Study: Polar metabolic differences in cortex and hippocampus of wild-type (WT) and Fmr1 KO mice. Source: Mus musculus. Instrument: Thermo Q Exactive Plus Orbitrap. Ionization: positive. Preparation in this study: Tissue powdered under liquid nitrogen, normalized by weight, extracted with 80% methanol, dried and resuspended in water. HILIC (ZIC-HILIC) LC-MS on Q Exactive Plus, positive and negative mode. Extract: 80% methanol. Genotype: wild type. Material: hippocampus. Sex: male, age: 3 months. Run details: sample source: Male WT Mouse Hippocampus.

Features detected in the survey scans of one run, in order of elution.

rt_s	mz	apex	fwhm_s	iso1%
944	107.086	4.4e4	38	-
944	140.126	3.7e4	12	-
947	840.749	8.1e4	13	-
947	840.350	8.1e4	15	-
947	186.185	4.8e4	19	-
947	133.086	3.8e4	18	-
948	840.499	7.5e4	15	-
948	142.159	4.3e4	35	-
948	155.990	4.0e4	18	-
951	933.551	1.3e5	12	-
951	157.133	5.5e4	53	-
951	74.099	3.8e4	10	-
953	152.107	4.7e4	15	-
953	186.113	3.9e4	12	-
954	124.041	4.9e4	80	-
956	119.086	7.3e5	22	-
956	988.760	1.9e5	51	-
956	180.138	4.5e4	12	-
956	610.183	4.0e4	25	-
957	933.495	8.7e4	13	-
960	884.838	1.5e5	26	-
960	159.075	6.4e4	22	-
960	112.051	6.0e4	15	-
960	99.092	5.0e4	15	-
960	101.108	4.9e4	19	-
960	243.185	4.6e4	19	-
960	138.055	4.0e4	12	-
961	193.095	5.8e4	85	-
961	112.076	5.4e4	28	-
961	126.055	3.8e4	13	-
963	153.091	4.1e4	31	-
963	86.006	4.0e4	34	-
963	119.040	3.7e4	12	-
964	840.501	6.7e4	7	-
964	118.091	5.3e4	12	-
964	126.091	4.7e4	57	-
964	202.922	4.6e4	15	-
964	180.102	3.8e4	13	-
964	175.131	3.5e4	7	-
966	118.083	5.1e4	31	-
967	932.941	7.0e4	18	-
967	186.185	4.7e4	26	-
967	122.006	3.8e4	9	-
969	133.086	3.7e4	10	-
972	884.997	1.1e5	12	-
972	166.123	4.7e4	18	-
972	172.112	4.5e4	35	-
972	136.076	4.2e4	22	-
972	156.050	3.8e4	12	-
972	146.154	3.3e4	6	-
973	253.216	4.8e4	6	-
976	884.417	6.8e4	15	-
978	840.497	6.1e4	10	-
979	180.138	4.0e4	13	-
